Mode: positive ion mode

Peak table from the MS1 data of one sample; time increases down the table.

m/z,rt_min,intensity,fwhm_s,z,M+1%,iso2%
591.539,17.29,1.4e2,5,-,-,-
664.642,17.29,1.3e2,10,1,56,-
674.629,17.29,1.2e2,3,-,-,-
417.304,17.29,8.7e1,11,-,-,-
422.359,17.29,7.9e1,5,-,-,-
444.339,17.29,5.4e1,5,-,-,-
229.135,17.29,3.7e1,9,-,-,-
587.486,17.30,1.3e2,13,-,-,-
690.652,17.30,1.3e2,15,-,-,-
450.388,17.30,1.2e2,18,-,-,-
626.538,17.30,1.2e2,8,-,-,-
473.352,17.30,1.1e2,9,-,-,-
661.600,17.30,9.8e1,3,-,-,-
395.327,17.30,8.8e1,47,-,-,-
619.418,17.30,5.4e1,3,-,-,-
589.511,17.31,1.2e2,5,-,-,-
467.410,17.31,1.2e2,11,-,-,-
638.629,17.31,1.2e2,15,-,-,-
585.484,17.31,1.2e2,3,-,-,-
461.371,17.31,1.0e2,12,-,-,-
597.479,17.31,8.4e1,6,-,-,-
486.375,17.31,7.3e1,10,-,-,-
745.563,17.31,6.3e1,4,-,-,-
527.512,17.31,6.2e1,6,-,-,-
352.292,17.31,5.6e1,3,-,-,-
367.310,17.31,5.2e1,3,-,-,-
661.457,17.31,4.8e1,5,-,-,-
398.355,17.31,4.5e1,5,-,-,-
689.168,17.31,4.4e1,4,-,-,-
103.956,17.31,4.2e1,7,-,-,-
473.356,17.32,1.1e2,20,-,-,-
407.325,17.32,1.0e2,22,-,-,-
447.349,17.32,9.5e1,7,-,-,-
790.563,17.32,5.5e1,3,-,-,-
403.292,17.32,4.5e1,6,-,-,-
382.331,17.32,4.3e1,5,-,-,-
702.191,17.32,3.9e1,6,-,-,-
692.643,17.33,1.2e2,5,-,-,-
451.388,17.33,1.1e2,7,-,-,-
701.542,17.33,9.7e1,3,-,-,-
702.650,17.33,9.6e1,6,-,-,-
397.328,17.33,8.7e1,4,-,-,-
659.494,17.33,8.2e1,6,-,-,-
617.446,17.33,7.3e1,4,-,-,-
747.537,17.33,7.0e1,3,-,-,-
383.324,17.33,6.0e1,11,-,-,-
385.280,17.33,5.7e1,9,-,-,-
553.423,17.33,5.7e1,7,-,-,-
291.246,17.33,5.3e1,17,-,-,-
658.598,17.34,1.3e2,11,-,-,-
491.413,17.34,1.2e2,18,-,-,-
647.590,17.34,1.1e2,4,-,-,-
688.647,17.34,9.5e1,14,-,-,-
446.334,17.34,8.1e1,6,-,-,-
489.324,17.34,7.9e1,7,-,-,-
948.675,17.34,7.9e1,3,1,61,-
639.644,17.34,6.1e1,5,-,-,-
758.564,17.34,5.8e1,4,-,-,-
513.502,17.34,4.8e1,3,-,-,-
547.475,17.34,1.3e2,13,-,-,-
505.425,17.34,1.3e2,16,-,-,-
493.435,17.34,1.2e2,4,-,-,-
481.426,17.34,1.1e2,11,-,-,-
657.541,17.34,1.1e2,4,-,-,-
682.587,17.34,1.0e2,6,-,-,-
502.410,17.34,9.5e1,8,-,-,-
541.421,17.34,8.5e1,7,-,-,-
716.664,17.34,6.9e1,4,-,-,-
731.566,17.34,6.2e1,4,-,-,-
598.593,17.34,6.1e1,6,-,-,-
677.651,17.34,5.8e1,5,-,-,-
457.331,17.34,5.2e1,4,-,-,-
644.478,17.35,7.7e1,4,-,-,-
645.481,17.35,7.0e1,9,-,-,-
402.285,17.35,6.4e1,8,-,-,-
998.240,17.35,5.5e1,5,-,-,-
621.402,17.35,4.4e1,5,-,-,-
366.310,17.36,1.3e2,28,-,-,-
476.406,17.36,1.1e2,17,-,-,-
408.347,17.36,1.0e2,14,-,-,-
905.660,17.36,9.0e1,5,-,-,-
616.449,17.36,8.7e1,5,-,-,-
540.423,17.36,8.3e1,9,-,-,-
514.418,17.36,7.9e1,8,-,-,-
417.307,17.36,6.9e1,4,-,-,-
689.643,17.36,6.0e1,7,-,-,-
409.346,17.36,5.8e1,10,-,-,-
382.327,17.36,5.2e1,9,-,-,-
442.422,17.36,4.2e1,4,-,-,-
561.484,17.37,1.2e2,4,-,-,-
527.412,17.37,1.1e2,17,-,-,-
612.145,17.37,6.5e1,4,-,-,-
354.281,17.37,6.4e1,18,-,-,-
705.665,17.37,5.5e1,4,-,-,-
904.661,17.38,1.3e2,7,1,48,-
487.371,17.38,1.2e2,3,-,-,-
686.626,17.38,1.1e2,14,-,-,-
499.383,17.38,1.0e2,12,-,-,-
668.578,17.38,9.8e1,6,-,-,-
865.597,17.38,9.7e1,5,1,69,-
909.630,17.38,9.6e1,2,-,-,-
582.459,17.38,8.3e1,3,-,-,-
645.587,17.38,8.3e1,13,-,-,-
617.454,17.38,8.2e1,2,-,-,-
533.350,17.38,7.8e1,8,-,-,-
653.534,17.38,7.3e1,5,-,-,-
371.272,17.38,7.3e1,4,-,-,-
555.549,17.38,6.7e1,23,-,-,-
368.298,17.38,5.4e1,3,-,-,-
430.314,17.38,4.6e1,7,-,-,-
512.396,17.39,1.3e2,40,-,-,-
498.481,17.39,1.1e2,20,1,38,-
488.398,17.39,1.1e2,5,-,-,-
380.317,17.39,9.6e1,28,-,-,-
689.521,17.39,8.8e1,9,-,-,-
412.376,17.39,5.4e1,15,-,-,-
619.432,17.39,5.4e1,6,-,-,-
349.281,17.39,4.5e1,11,-,-,-
476.400,17.39,1.2e2,31,-,-,-
641.543,17.39,1.1e2,7,-,-,-
102.090,17.39,7.8e1,17,-,-,-
313.232,17.39,7.5e1,4,-,-,-
460.367,17.39,7.3e1,10,-,-,-
717.545,17.39,6.5e1,11,-,-,-
472.365,17.39,5.1e1,14,-,-,-
874.644,17.39,4.6e1,3,-,-,-
610.175,17.39,4.6e1,3,-,-,-
487.365,17.40,1.3e2,5,-,-,-
678.657,17.40,1.1e2,8,-,-,-
380.311,17.40,9.7e1,3,-,-,-
651.620,17.40,8.1e1,5,-,-,-
833.207,17.40,7.0e1,18,1,74,-
788.590,17.40,5.7e1,7,-,-,-
367.309,17.40,4.9e1,5,-,-,-
497.364,17.40,4.5e1,7,-,-,-
567.543,17.41,1.2e2,5,-,-,-
652.639,17.41,1.2e2,11,-,-,-
437.363,17.41,9.8e1,12,-,-,-
436.377,17.41,9.3e1,6,-,-,-
714.568,17.41,9.0e1,4,-,-,-
541.538,17.41,7.3e1,10,-,-,-
625.619,17.41,7.1e1,6,-,-,-
471.351,17.41,7.0e1,5,-,-,-
381.316,17.41,6.9e1,10,-,-,-
763.508,17.41,6.8e1,6,-,-,-
433.339,17.41,6.6e1,13,-,-,-
530.436,17.42,1.3e2,7,-,-,-
643.535,17.42,1.2e2,5,-,-,-
821.562,17.42,1.2e2,7,1,45,-
515.412,17.42,9.6e1,26,-,-,-
497.469,17.42,9.5e1,5,-,-,-
726.618,17.42,9.2e1,15,-,-,-
447.347,17.42,8.5e1,6,-,-,-
711.580,17.42,7.5e1,10,-,-,-
747.551,17.42,6.7e1,5,-,-,-
818.626,17.42,6.1e1,4,-,-,-
584.592,17.42,6.0e1,13,-,-,-
732.690,17.42,5.5e1,5,-,-,-
719.521,17.42,5.3e1,12,-,-,-
638.620,17.43,1.3e2,5,-,-,-
539.508,17.43,1.2e2,4,-,-,-
649.601,17.43,1.2e2,13,-,-,-
449.372,17.43,1.1e2,10,-,-,-
712.613,17.43,1.0e2,6,-,-,-
437.370,17.43,9.8e1,12,-,-,-
730.560,17.43,7.3e1,5,-,-,-
697.580,17.43,7.1e1,3,-,-,-
500.410,17.43,6.9e1,5,-,-,-
751.501,17.43,6.3e1,9,-,-,-
581.441,17.43,6.0e1,5,-,-,-
505.430,17.44,1.3e2,14,-,-,-
525.489,17.44,1.3e2,11,-,-,-
503.404,17.44,1.2e2,3,-,-,-
379.292,17.44,8.1e1,5,-,-,-
660.477,17.44,6.1e1,5,-,-,-
553.529,17.45,1.3e2,13,-,-,-
505.423,17.45,1.3e2,4,-,-,-
712.602,17.45,1.2e2,43,-,-,-
502.419,17.45,1.0e2,9,-,-,-
692.667,17.45,9.4e1,7,-,-,-
696.607,17.45,8.6e1,4,-,-,-
484.467,17.45,7.7e1,15,-,-,-
786.610,17.45,7.1e1,7,-,-,-
420.336,17.45,6.8e1,8,-,-,-
708.600,17.45,6.8e1,3,-,-,-
399.289,17.45,6.6e1,13,-,-,-
750.510,17.45,6.3e1,3,-,-,-
834.201,17.45,5.6e1,18,-,-,-
444.341,17.45,5.2e1,6,-,-,-
525.400,17.45,4.5e1,4,-,-,-
215.120,17.45,4.1e1,6,-,-,-
733.529,17.45,1.2e2,14,-,-,-
742.599,17.45,1.1e2,2,-,-,-
639.629,17.45,6.4e1,5,-,-,-
665.645,17.45,6.2e1,3,-,-,-
500.497,17.45,3.6e1,4,-,-,-
539.515,17.46,1.2e2,7,-,-,-
561.493,17.46,1.2e2,4,-,-,-
530.448,17.46,1.2e2,3,-,-,-
511.481,17.46,1.0e2,10,-,-,-
